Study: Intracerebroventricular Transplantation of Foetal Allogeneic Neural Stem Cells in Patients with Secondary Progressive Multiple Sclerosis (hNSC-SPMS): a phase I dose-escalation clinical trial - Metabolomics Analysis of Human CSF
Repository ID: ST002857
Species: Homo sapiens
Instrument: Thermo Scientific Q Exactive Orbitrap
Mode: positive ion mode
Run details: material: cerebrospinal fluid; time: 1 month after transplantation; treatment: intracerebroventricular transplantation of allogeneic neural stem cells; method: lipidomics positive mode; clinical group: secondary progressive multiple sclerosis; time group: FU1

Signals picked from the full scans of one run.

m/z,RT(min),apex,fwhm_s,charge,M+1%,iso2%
247.0040,0.16,2.5e5,7,-,-,-
344.9846,0.16,2.2e5,6,-,-,-
422.8747,0.18,2.9e5,7,-,-,-
308.9545,0.18,2.8e5,9,-,-,-
318.9697,0.18,2.3e5,9,-,-,-
338.9206,0.18,2.1e5,7,-,-,-
384.1183,0.18,1.9e5,8,-,-,-
248.9988,0.21,2.8e5,10,-,-,-
480.8331,0.21,2.7e5,7,-,-,-
484.8274,0.21,2.3e5,7,-,-,-
378.9252,0.21,2.0e5,7,-,-,-
202.8561,0.21,1.9e5,7,-,-,-
151.0478,0.21,1.6e5,7,-,-,-
426.8688,0.21,1.6e5,7,-,-,-
164.0293,0.21,1.3e5,10,-,-,-
444.7881,0.23,2.8e5,11,-,-,-
294.8163,0.23,2.6e5,9,-,-,-
633.1497,0.23,2.5e5,21,-,-,-
502.7467,0.23,2.4e5,10,-,-,-
690.7978,0.23,2.4e5,11,-,-,-
385.9189,0.23,2.3e5,11,-,-,-
380.8133,0.23,2.1e5,9,-,-,-
478.7025,0.23,1.8e5,6,-,-,-
642.7088,0.25,1.7e5,7,-,-,-
420.7435,0.25,1.5e5,10,-,-,-
586.7471,0.25,1.5e5,11,-,-,-
274.7916,0.27,2.9e5,7,-,-,-
424.8206,0.27,2.7e5,9,-,-,-
181.0083,0.27,2.7e5,9,-,-,-
738.6581,0.27,2.1e5,7,-,-,-
212.8388,0.27,1.8e5,7,-,-,-
840.7118,0.29,2.9e5,9,-,-,-
622.7413,0.29,2.8e5,7,-,-,-
712.6165,0.29,2.8e5,7,-,-,-
780.7558,0.29,2.7e5,7,-,-,-
482.7798,0.29,2.7e5,9,-,-,-
564.7829,0.29,2.7e5,9,-,-,-
818.6648,0.29,2.7e5,7,-,-,-
250.9201,0.29,2.4e5,7,-,-,-
434.8035,0.29,2.3e5,7,-,-,-
474.8818,0.29,2.3e5,9,-,-,-
332.9230,0.29,2.2e5,7,-,-,-
762.7032,0.29,2.2e5,7,-,-,-
263.0737,0.29,2.2e5,10,-,-,-
450.8372,0.29,2.1e5,7,-,-,-
414.9261,0.29,2.0e5,7,-,-,-
796.6182,0.29,2.0e5,7,-,-,-
924.7117,0.29,2.0e5,7,-,-,-
506.8253,0.29,2.0e5,14,-,-,-
898.6701,0.29,1.9e5,6,-,-,-
518.8041,0.29,1.9e5,9,-,-,-
252.9169,0.29,1.6e5,7,-,-,-
288.9804,0.29,1.5e5,9,-,-,-
588.8279,0.29,1.4e5,10,-,-,-
874.6261,0.29,1.4e5,7,-,-,-
866.7527,0.31,2.6e5,7,-,-,-
438.9707,0.31,2.6e5,11,-,-,-
176.0658,0.31,2.4e5,11,-,-,-
496.9292,0.31,2.4e5,9,-,-,-
173.0421,0.31,2.3e5,9,-,-,-
832.8394,0.31,2.3e5,9,-,-,-
542.8487,0.31,2.3e5,10,-,-,-
922.7141,0.31,2.3e5,7,-,-,-
540.8512,0.31,2.1e5,10,-,-,-
149.0186,0.31,2.0e5,16,-,-,-
402.8867,0.31,2.0e5,11,-,-,-
187.0578,0.31,1.9e5,7,-,-,-
578.9325,0.31,1.9e5,7,-,-,-
458.8226,0.31,1.8e5,7,-,-,-
946.7595,0.31,1.8e5,7,-,-,-
600.8068,0.31,1.7e5,7,-,-,-
528.7883,0.31,1.6e5,14,-,-,-
404.8577,0.31,1.6e5,9,-,-,-
165.0135,0.31,1.4e5,7,-,-,-
524.7939,0.33,2.9e5,11,-,-,-
273.0433,0.33,2.8e5,5,-,-,-
195.0876,0.33,2.7e5,20,-,-,-
606.7968,0.33,2.7e5,11,-,-,-
666.7531,0.33,2.7e5,10,-,-,-
552.9158,0.33,2.6e5,11,-,-,-
400.8896,0.33,2.6e5,11,-,-,-
936.8892,0.33,2.6e5,9,-,-,-
520.9739,0.33,2.5e5,12,-,-,-
340.0717,0.33,2.5e5,5,-,-,-
389.0406,0.33,2.4e5,11,-,-,-
688.7997,0.33,2.4e5,9,-,-,-
210.0503,0.33,2.4e5,11,-,-,-
487.1092,0.33,2.4e5,23,-,-,-
584.7495,0.33,2.3e5,12,-,-,-
634.9191,0.33,2.3e5,9,-,-,-
442.7912,0.33,2.2e5,10,-,-,-
910.8479,0.33,2.2e5,9,-,-,-
774.8810,0.33,2.2e5,10,-,-,-
509.2935,0.33,2.1e5,10,-,-,-
482.8671,0.33,1.8e5,11,-,-,-
748.7562,0.33,1.8e5,10,-,-,-
622.8534,0.33,1.7e5,7,-,-,-
312.9882,0.33,1.6e5,7,-,-,-
286.9433,0.33,1.6e5,12,-,-,-
216.0971,0.33,1.5e5,5,-,-,-
484.8639,0.33,1.5e5,11,-,-,-
413.0050,0.33,1.4e5,12,-,-,-
610.7912,0.33,1.4e5,9,-,-,-
368.9463,0.35,2.9e5,10,-,-,-
508.9347,0.35,2.9e5,6,-,-,-
820.8896,0.35,2.8e5,4,-,-,-
772.8010,0.35,2.8e5,9,-,-,-
900.8958,0.35,2.7e5,5,-,-,-
384.8323,0.35,2.7e5,12,-,-,-
982.9806,0.35,2.6e5,4,-,-,-
670.9403,0.35,2.5e5,5,-,-,-
426.9306,0.35,2.4e5,5,-,-,-
646.8965,0.35,2.3e5,7,-,-,-
386.8293,0.35,2.3e5,12,-,-,-
566.8931,0.35,2.1e5,10,-,-,-
452.9862,0.35,2.0e5,5,-,-,-
342.9309,0.35,1.6e5,6,-,-,-
635.1477,0.35,1.4e5,12,-,-,-
231.6638,0.37,2.8e5,11,-,-,-
554.9426,0.37,2.7e5,5,-,-,-
702.8911,0.37,2.7e5,5,-,-,-
726.9354,0.37,2.7e5,6,-,-,-
530.8982,0.37,2.7e5,4,-,-,-
500.9918,0.37,2.6e5,9,-,-,-
450.9494,0.37,2.4e5,6,-,-,-
554.9170,0.37,2.3e5,5,-,-,-
582.9948,0.37,2.3e5,8,-,-,-
948.9839,0.37,2.3e5,6,-,-,-
418.9887,0.37,2.2e5,6,-,-,-
286.8599,0.37,2.1e5,5,-,-,-
395.0275,0.37,2.1e5,5,-,-,-
612.9009,0.37,2.0e5,4,-,-,-
554.9994,0.37,2.0e5,6,-,-,-
784.8954,0.37,2.0e5,5,-,-,-
664.9978,0.37,2.0e5,9,-,-,-
530.8730,0.37,2.0e5,5,-,-,-
228.0217,0.37,1.8e5,8,-,-,-
322.9703,0.37,1.8e5,5,-,-,-
244.8707,0.37,1.6e5,5,-,-,-
634.1507,0.37,1.6e5,16,-,-,-
423.2137,0.37,1.4e5,13,-,-,-
578.9605,0.39,2.8e5,6,-,-,-
191.0766,0.39,2.5e5,10,-,-,-
472.9397,0.39,2.4e5,6,-,-,-
184.9773,0.39,1.7e5,6,-,-,-
808.9387,0.39,1.6e5,6,-,-,-
363.0151,0.39,1.4e5,5,-,-,-
415.0519,0.39,1.1e5,5,-,-,-
250.1775,0.41,2.1e5,13,-,-,-
441.2242,0.41,1.9e5,9,1,27,-
341.0337,0.41,1.8e5,5,-,-,-
399.1775,0.41,1.6e5,10,-,-,-
287.0170,0.41,1.5e5,5,-,-,-
286.9963,0.41,1.2e5,22,-,-,-
483.2714,0.41,6.8e4,6,-,-,-
575.1050,0.43,2.8e5,23,1,46,44
501.0862,0.43,2.7e5,20,1,39,32
649.1234,0.43,1.2e5,11,1,58,47
307.0765,0.43,9.4e4,5,-,-,-
413.2658,0.43,9.0e4,17,-,-,-
489.2244,0.43,8.4e4,8,-,-,-
397.1407,0.43,8.4e4,8,-,-,-
379.1303,0.43,8.2e4,5,-,-,-
412.0936,0.43,7.4e4,17,-,-,-
302.9738,0.43,7.2e4,42,-,-,-
488.1094,0.45,6.5e4,10,-,-,-
427.0678,0.45,5.6e4,10,-,-,-
173.0783,0.45,3.5e4,20,-,-,-
821.0237,0.48,6.4e4,11,-,-,-
507.0938,0.48,5.6e4,14,-,-,-
762.9820,0.48,5.0e4,10,-,-,-
614.9533,0.48,4.3e4,17,-,-,-
321.0854,0.48,4.3e4,6,-,-,-
451.0021,0.48,3.9e4,17,-,-,-
297.0062,0.48,3.7e4,10,-,-,-
844.9850,0.48,3.5e4,9,-,-,-
154.1201,0.48,2.4e4,15,-,-,-
397.2006,0.50,2.3e5,5,-,-,-
575.0159,0.50,2.2e5,17,1,33,-
590.9928,0.50,1.5e5,17,-,-,-
446.2532,0.50,1.2e5,6,1,25,-
217.1045,0.50,1.2e5,69,-,-,-
206.0273,0.50,1.0e5,44,-,-,-
739.0207,0.50,1.0e5,15,-,-,-
488.2999,0.50,9.4e4,5,-,-,-
180.9783,0.50,9.1e4,33,-,-,-
672.9957,0.50,9.0e4,14,-,-,-
516.9736,0.50,6.6e4,19,-,-,-
360.9581,0.50,6.6e4,29,-,-,-
754.9983,0.50,6.1e4,11,-,-,-
490.2797,0.50,6.0e4,6,-,-,-
598.9771,0.50,5.7e4,17,-,-,-
680.9788,0.50,5.5e4,14,-,-,-
147.1127,0.50,4.8e4,14,-,-,-
211.1440,0.50,3.3e4,42,-,-,-
508.9902,0.52,2.2e5,23,-,-,-
657.0184,0.52,1.8e5,13,1,26,-
363.9548,0.52,6.2e4,35,-,-,-
837.0005,0.52,4.6e4,8,-,-,-
273.1672,0.52,4.3e4,36,-,-,-
